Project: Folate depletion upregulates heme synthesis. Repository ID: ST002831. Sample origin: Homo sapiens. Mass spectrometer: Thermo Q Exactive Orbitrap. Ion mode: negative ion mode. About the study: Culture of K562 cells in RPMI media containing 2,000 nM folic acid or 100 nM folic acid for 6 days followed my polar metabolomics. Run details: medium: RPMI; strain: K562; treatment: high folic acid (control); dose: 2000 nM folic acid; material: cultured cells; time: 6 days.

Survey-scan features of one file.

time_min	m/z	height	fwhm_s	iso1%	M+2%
2.03	294.062	1.8e5	18	-	-
2.03	234.040	1.5e5	9	-	-
2.03	181.014	1.5e5	9	-	-
2.03	415.099	1.5e5	10	-	-
2.03	444.078	1.4e5	15	-	-
2.03	344.098	1.1e5	15	-	-
2.03	269.066	1.1e5	13	-	-
2.03	396.057	1.1e5	13	-	-
2.03	365.063	1.0e5	14	-	-
2.03	169.098	9.4e4	9	-	-
2.03	248.056	8.2e4	6	-	-
2.05	304.039	3.6e5	11	-	-
2.05	389.073	2.8e5	13	-	-
2.05	340.031	2.3e5	14	-	-
2.05	378.104	1.1e5	10	-	-
2.05	434.094	9.3e4	13	-	-
2.07	245.030	7.1e5	12	-	-
2.07	361.078	6.6e5	11	14	16
2.07	296.077	5.7e5	18	10	-
2.07	340.067	5.3e5	20	17	-
2.07	271.009	4.5e5	7	-	-
2.07	292.046	3.3e5	11	-	-
2.07	224.020	3.0e5	8	-	-
2.07	252.015	2.8e5	10	-	-
2.07	414.104	2.3e5	25	-	-
2.07	251.031	1.9e5	12	-	-
2.07	114.020	1.8e5	9	-	-
2.07	253.046	1.8e5	20	-	-
2.07	357.093	1.4e5	13	-	-
2.07	293.041	1.4e5	31	-	-
2.07	229.134	1.2e5	6	-	-
2.07	335.088	1.0e5	17	-	-
2.07	305.078	9.8e4	11	-	-
2.07	357.066	9.5e4	9	-	-
2.07	393.094	8.2e4	21	-	-
2.07	329.071	8.2e4	11	-	-
2.07	440.083	8.0e4	23	-	-
2.09	359.073	8.5e5	9	15	-
2.09	345.046	7.3e5	16	13	8
2.09	438.068	1.7e5	11	-	-
2.10	89.024	8.0e5	11	-	-
2.10	72.993	7.2e5	9	-	-
2.10	257.067	6.1e5	8	-	-
2.10	211.025	5.5e5	13	-	-
2.10	226.072	4.0e5	17	-	-
2.10	276.072	3.5e5	9	-	-
2.10	194.046	2.9e5	15	-	-
2.10	197.045	2.8e5	11	-	-
2.10	314.088	2.7e5	11	-	-
2.10	230.067	2.6e5	12	-	-
2.10	220.025	2.6e5	8	-	-
2.10	400.089	2.1e5	26	-	-
2.10	237.040	2.1e5	8	-	-
2.10	199.061	1.9e5	15	-	-
2.10	250.035	1.8e5	27	-	-
2.10	372.094	1.6e5	27	-	-
2.10	264.015	1.5e5	6	-	-
2.10	257.103	1.5e5	8	-	-
2.10	442.099	1.4e5	24	-	-
2.10	283.010	1.3e5	11	-	-
2.10	96.977	1.3e5	81	-	-
2.10	357.047	1.1e5	16	-	-
2.10	418.100	1.0e5	15	-	-
2.10	421.063	1.0e5	6	-	-
2.10	298.093	8.8e4	13	-	-
2.12	252.051	2.8e5	18	-	-
2.12	369.083	2.4e5	14	-	-
2.12	281.030	1.7e5	16	-	-
2.12	397.089	1.5e5	23	-	-
2.14	129.092	8.0e5	11	-	-
2.14	140.035	7.1e5	41	-	-
2.14	332.062	5.8e5	12	11	17
2.14	356.099	5.7e5	10	13	-
2.14	279.062	5.0e5	8	-	-
2.14	280.046	4.5e5	15	-	-
2.14	251.067	3.8e5	8	-	-
2.14	223.024	3.2e5	8	-	-
2.14	372.057	3.1e5	24	-	-
2.14	283.057	2.7e5	13	-	-
2.14	316.104	2.6e5	7	-	-
2.14	342.083	2.4e5	30	-	-
2.14	231.051	2.2e5	14	-	-
2.14	287.060	2.1e5	12	-	-
2.14	208.025	2.1e5	30	-	-
2.14	172.061	1.8e5	9	-	-
2.14	229.048	1.7e5	8	-	-
2.14	365.099	1.6e5	12	-	-
2.14	414.068	1.4e5	43	-	-
2.14	396.094	1.3e5	13	-	-
2.14	401.072	1.2e5	15	-	-
2.14	221.057	1.1e5	7	-	-
2.14	328.031	1.0e5	13	-	-
2.14	260.077	1.0e5	9	-	-
2.14	265.083	1.0e5	6	-	-
2.14	357.083	9.9e4	11	-	-
2.14	403.052	9.1e4	11	-	-
2.14	318.047	8.6e4	6	-	-
2.16	277.056	6.8e5	13	14	-
2.16	352.068	3.6e5	20	18	-
2.16	355.078	2.4e5	17	-	-
2.18	213.004	7.7e5	11	-	-
2.18	188.056	7.5e5	11	-	-
2.18	323.088	5.6e5	9	19	-
2.18	126.020	4.8e5	13	-	-
2.18	182.009	4.2e5	11	-	-
2.18	187.007	4.1e5	9	-	-
2.18	259.060	3.2e5	9	-	-
2.18	404.083	3.0e5	10	-	-
2.18	228.042	2.4e5	6	-	-
2.18	113.012	2.3e5	11	-	-
2.18	259.034	2.3e5	10	-	-
2.18	166.051	2.1e5	21	-	-
2.18	228.160	2.1e5	5	-	-
2.18	359.062	2.1e5	23	-	-
2.18	302.088	1.9e5	15	-	-
2.18	246.062	1.7e5	8	-	-
2.18	334.078	1.7e5	12	-	-
2.18	110.025	1.4e5	9	-	-
2.18	263.067	1.2e5	11	-	-
2.18	268.082	1.1e5	19	-	-
2.18	227.067	1.1e5	14	-	-
2.18	397.077	9.8e4	6	-	-
2.18	474.089	9.0e4	11	-	-
2.18	383.110	8.9e4	15	-	-
2.18	116.959	8.6e4	9	-	-
2.18	270.024	8.3e4	4	-	-
2.19	327.072	6.3e5	7	13	-
2.19	360.094	2.8e5	9	-	-
2.19	503.104	1.5e5	9	-	-
2.19	230.030	1.0e5	7	-	-
2.21	195.989	7.1e5	11	-	-
2.21	242.067	6.7e5	7	17	-
2.21	319.067	6.7e5	9	-	-
2.21	159.030	6.4e5	13	-	-
2.21	333.091	6.3e5	8	13	-
2.21	224.056	6.1e5	15	-	-
2.21	195.030	5.2e5	11	-	-
2.21	339.072	3.6e5	9	-	-
2.21	242.031	2.9e5	17	-	-
2.21	141.019	2.9e5	51	-	-
2.21	317.042	2.8e5	7	-	-
2.21	311.088	2.6e5	9	-	-
2.21	222.041	2.6e5	15	-	-
2.21	354.047	2.6e5	14	-	-
2.21	237.052	2.5e5	7	-	-
2.21	346.041	2.5e5	6	-	-
2.21	284.078	2.5e5	19	-	-
2.21	181.062	2.3e5	15	-	-
2.21	313.067	2.2e5	6	-	-
2.21	390.068	2.2e5	6	-	-
2.21	240.087	2.2e5	6	-	-
2.21	285.073	2.2e5	13	-	-
2.21	256.082	2.2e5	29	-	-
2.21	325.104	2.1e5	9	-	-
2.21	369.094	2.0e5	17	-	-
2.21	348.094	1.9e5	8	-	-
2.21	348.057	1.8e5	6	-	-
2.21	430.099	1.7e5	11	-	-
2.21	367.078	1.6e5	27	-	-
2.21	127.040	1.6e5	9	-	-
2.21	307.057	1.5e5	28	-	-
2.21	318.055	1.5e5	6	-	-
2.21	253.035	1.4e5	11	-	-
2.21	266.067	1.4e5	17	-	-
2.21	359.110	1.3e5	6	-	-
2.21	429.115	1.2e5	11	-	-
2.21	269.041	1.1e5	6	-	-
2.21	375.076	1.0e5	6	-	-
2.21	313.104	1.0e5	9	-	-
2.21	387.105	9.8e4	6	-	-
2.21	427.100	9.0e4	29	-	-
2.21	335.062	8.8e4	9	-	-
2.21	425.084	8.4e4	6	-	-
2.21	297.081	8.0e4	4	-	-
2.23	360.057	8.2e5	8	18	-
2.23	265.046	3.7e5	9	-	-
2.23	309.073	3.0e5	12	-	-
2.23	254.697	1.8e5	12	-	-
2.23	297.073	1.5e5	13	-	-
2.23	365.073	1.0e5	9	-	-
2.23	458.094	1.0e5	22	-	-
2.23	395.110	9.1e4	9	-	-
2.25	344.062	8.3e5	16	14	-
2.25	192.049	7.4e5	6	-	-
2.25	289.119	7.3e5	5	11	-
2.25	340.104	6.7e5	9	-	-
2.25	300.072	6.2e5	8	13	-
2.25	202.036	5.8e5	11	-	-
2.25	124.040	5.4e5	19	-	-
2.25	407.083	5.0e5	9	11	-
2.25	305.051	4.9e5	13	-	-
2.25	331.067	4.5e5	26	-	-
2.25	262.579	4.4e5	6	-	-
2.25	384.094	4.0e5	10	-	-
2.25	155.035	3.8e5	11	-	-
2.25	346.078	3.6e5	19	-	-
2.25	304.067	3.4e5	6	-	-
2.25	290.051	3.4e5	6	-	-
2.25	373.089	3.3e5	6	-	-
2.25	293.078	3.1e5	12	-	-
2.25	183.030	2.6e5	36	-	-
2.25	171.103	2.6e5	15	-	-
2.25	327.083	2.4e5	15	-	-
2.25	207.041	2.3e5	9	-	-
2.25	192.030	2.3e5	11	-	-
2.25	353.063	2.3e5	18	-	-
2.25	153.019	2.2e5	11	-	-
2.25	445.098	2.1e5	10	-	-
2.25	185.057	2.1e5	11	-	-
2.25	236.020	2.0e5	7	-	-
2.25	353.099	1.8e5	12	-	-
2.25	151.051	1.8e5	15	-	-
2.25	184.061	1.7e5	17	-	-
2.25	315.083	1.7e5	18	-	-
2.25	223.036	1.6e5	9	-	-
2.25	415.052	1.6e5	12	-	-
2.25	289.020	1.6e5	23	-	-
2.25	245.129	1.5e5	9	-	-
2.25	235.036	1.5e5	6	-	-
2.25	277.046	1.3e5	9	-	-
2.25	261.061	1.3e5	11	-	-
2.25	301.068	1.2e5	6	-	-
2.25	130.051	1.2e5	24	-	-
2.25	214.072	1.1e5	9	-	-
2.25	368.110	9.3e4	9	-	-
2.25	299.052	8.8e4	13	-	-
2.25	175.025	8.4e4	9	-	-
2.27	272.077	8.5e5	10	13	-
2.27	378.044	5.4e5	8	9	-
2.27	377.073	4.1e5	10	19	22
2.27	343.078	2.5e5	32	-	-
2.27	249.051	1.8e5	10	-	-
2.27	403.099	1.7e5	7	-	-
2.27	413.084	1.6e5	6	-	-
2.27	363.084	9.7e4	13	-	-
2.28	183.041	7.0e5	13	-	-
2.28	402.104	6.3e5	14	-	-
2.28	234.062	6.1e5	15	-	-
2.28	232.046	5.6e5	23	-	-
2.28	213.040	5.2e5	15	-	-
2.28	341.099	3.6e5	19	-	-
2.28	142.014	3.0e5	19	-	-
2.28	376.089	2.7e5	25	-	-
2.28	185.045	2.5e5	15	-	-
2.28	225.052	1.9e5	29	-	-
2.28	303.018	1.8e5	13	-	-
2.28	131.035	1.5e5	13	-	-
2.28	229.012	1.2e5	7	-	-
2.28	303.021	1.0e5	9	-	-
2.28	417.115	8.8e4	24	-	-
2.28	323.107	8.5e4	6	-	-
2.28	469.110	8.4e4	6	-	-
2.28	317.099	8.3e4	6	-	-
2.28	301.020	8.2e4	9	-	-
2.28	306.073	8.1e4	6	-	-
2.28	333.082	8.0e4	9	-	-
2.32	108.009	6.5e5	17	-	-
2.32	90.971	1.7e5	21	-	-
2.32	295.046	1.7e5	11	-	-
2.32	201.060	1.7e5	13	-	-
2.32	125.996	1.4e5	19	-	-
2.32	401.084	1.3e5	11	-	-
2.32	807.599	1.2e5	15	-	-
2.32	239.031	1.1e5	13	-	-
2.32	443.094	1.0e5	17	-	-
2.35	267.062	3.0e5	25	-	-
2.35	150.020	2.9e5	19	-	-
2.35	218.067	1.8e5	24	-	-
2.35	127.004	1.2e5	9	-	-
2.35	363.057	9.8e4	6	-	-
2.35	373.042	8.5e4	11	-	-
2.37	371.062	3.2e5	13	-	-
2.37	541.082	1.5e5	16	-	-
2.39	121.041	8.2e5	13	-	-
2.39	201.028	7.2e5	15	-	-
2.39	143.035	4.2e5	30	-	-
2.39	201.115	4.0e5	13	-	-
2.39	154.051	3.8e5	28	-	-
2.39	201.072	3.1e5	9	-	-
2.39	125.024	2.4e5	19	-	-
2.39	300.109	2.1e5	21	-	-
2.39	213.051	2.1e5	28	-	-
2.39	303.054	2.0e5	12	-	-
2.39	325.031	1.7e5	12	-	-
2.39	142.027	1.7e5	13	-	-
2.39	385.088	1.7e5	11	-	-
2.39	274.028	1.6e5	13	-	-
2.39	258.033	1.4e5	15	-	-
2.39	242.103	1.4e5	11	-	-
2.39	511.033	1.3e5	5	-	-
2.39	794.555	1.3e5	9	-	-
2.39	315.055	1.2e5	26	-	-
2.39	307.126	1.2e5	19	-	-
2.39	282.025	1.1e5	15	-	-
2.39	320.089	8.9e4	6	-	-
2.39	238.128	8.9e4	9	-	-
2.39	283.094	8.4e4	6	-	-
2.43	194.009	4.5e5	17	-	-
2.43	122.025	4.1e5	17	-	-
2.43	217.035	3.2e5	24	-	-
2.43	201.057	3.1e5	13	-	-
2.43	311.052	2.7e5	16	-	-
2.43	170.018	2.1e5	19	-	-
2.43	164.035	1.9e5	21	-	-
2.43	285.061	1.8e5	13	-	-
2.43	269.078	1.5e5	45	-	-
2.43	122.967	1.1e5	13	-	-
2.43	291.072	8.4e4	6	-	-
2.43	260.077	8.1e4	6	-	-
2.46	190.975	8.3e5	13	-	-
2.46	172.991	6.5e5	9	-	-
2.46	318.083	2.5e5	20	-	-
2.46	255.062	2.5e5	14	-	-
2.46	192.972	2.4e5	9	-	-
2.46	151.004	1.6e5	13	-	-
2.46	341.063	1.4e5	18	-	-
2.46	819.562	1.1e5	11	-	-
2.46	240.023	8.8e4	9	-	-
2.46	93.034	8.7e4	11	-	-
2.46	223.036	8.6e4	13	-	-
2.50	196.061	8.3e5	17	-	-
2.50	314.052	7.0e5	26	-	-
2.50	244.083	4.2e5	14	-	-
2.50	123.020	4.1e5	13	-	-
2.50	197.057	4.1e5	21	-	-
2.50	300.036	3.5e5	28	-	-
2.50	355.067	3.2e5	14	-	-
2.50	231.014	3.0e5	12	-	-
2.50	259.009	2.7e5	10	-	-
2.50	180.030	2.7e5	21	-	-
2.50	173.056	2.1e5	11	-	-
2.50	195.041	1.6e5	21	-	-
2.50	149.001	1.5e5	9	-	-
2.50	117.019	1.2e5	11	-	-
2.50	219.051	1.2e5	26	-	-
2.50	277.056	1.2e5	13	-	-
2.50	292.039	9.4e4	11	-	-
2.50	169.098	9.2e4	9	-	-
2.50	236.105	9.1e4	13	-	-
2.50	280.082	8.9e4	13	-	-
2.50	170.009	8.7e4	11	-	-
2.50	270.025	8.0e4	9	-	-
2.53	239.020	7.9e5	12	-	-
2.53	406.099	5.6e5	24	17	-
2.53	231.051	4.8e5	14	-	-
2.53	166.038	2.4e5	11	-	-
2.53	266.030	1.6e5	44	-	-
2.53	299.041	1.5e5	27	-	-
2.53	251.031	1.4e5	18	-	-
2.53	171.012	1.3e5	9	-	-
2.53	125.072	1.2e5	13	-	-
2.53	313.020	1.2e5	9	-	-
2.53	356.099	1.1e5	14	-	-
2.53	275.066	8.3e4	15	-	-
2.55	355.031	9.8e4	4	-	-
2.57	330.046	4.6e5	20	-	-
2.57	390.068	2.1e5	14	-	-
2.57	280.046	1.6e5	15	-	-
2.57	381.068	1.4e5	15	-	-
2.57	275.053	1.1e5	11	-	-
2.57	110.025	1.1e5	15	-	-
2.59	223.025	8.5e5	12	10	-
2.59	339.083	3.1e5	35	-	-
2.60	91.022	5.9e5	21	-	-
2.60	247.045	3.6e5	16	-	-
2.60	130.998	3.0e5	24	-	-
2.60	311.041	2.7e5	13	-	-
2.60	279.062	2.5e5	15	-	-
2.60	227.031	2.4e5	19	-	-
2.60	246.061	2.3e5	24	-	-
2.60	87.009	1.8e5	26	-	-
2.60	543.060	1.5e5	11	33	-
2.60	136.004	1.5e5	11	-	-
2.60	96.977	1.5e5	34	-	-
2.60	202.036	1.5e5	13	-	-
2.60	241.046	1.4e5	10	-	-
2.60	214.049	1.2e5	15	-	-
2.60	237.001	1.2e5	11	-	-
2.60	369.057	8.6e4	6	-	-
2.62	257.049	1.8e5	18	-	-
2.64	206.991	5.4e5	15	-	-
2.64	175.025	4.2e5	24	-	-
2.64	245.051	3.5e5	10	-	-
2.64	154.998	2.8e5	15	-	-
2.64	112.040	2.5e5	15	-	-
2.64	101.028	2.2e5	13	-	-
2.64	222.041	2.0e5	18	-	-
2.64	529.063	1.9e5	10	-	-
2.64	459.059	1.9e5	14	-	-
2.64	146.022	1.8e5	13	-	-
2.64	766.531	1.8e5	21	-	-
2.64	512.085	1.5e5	10	-	-
2.64	130.023	1.4e5	11	-	-
2.64	96.993	1.3e5	15	-	-
2.64	722.516	1.3e5	11	-	-
2.64	794.556	1.2e5	11	-	-
2.64	227.140	9.9e4	14	-	-
2.64	500.057	9.6e4	13	-	-
2.64	140.983	9.4e4	9	-	-
2.64	528.066	9.3e4	6	-	-
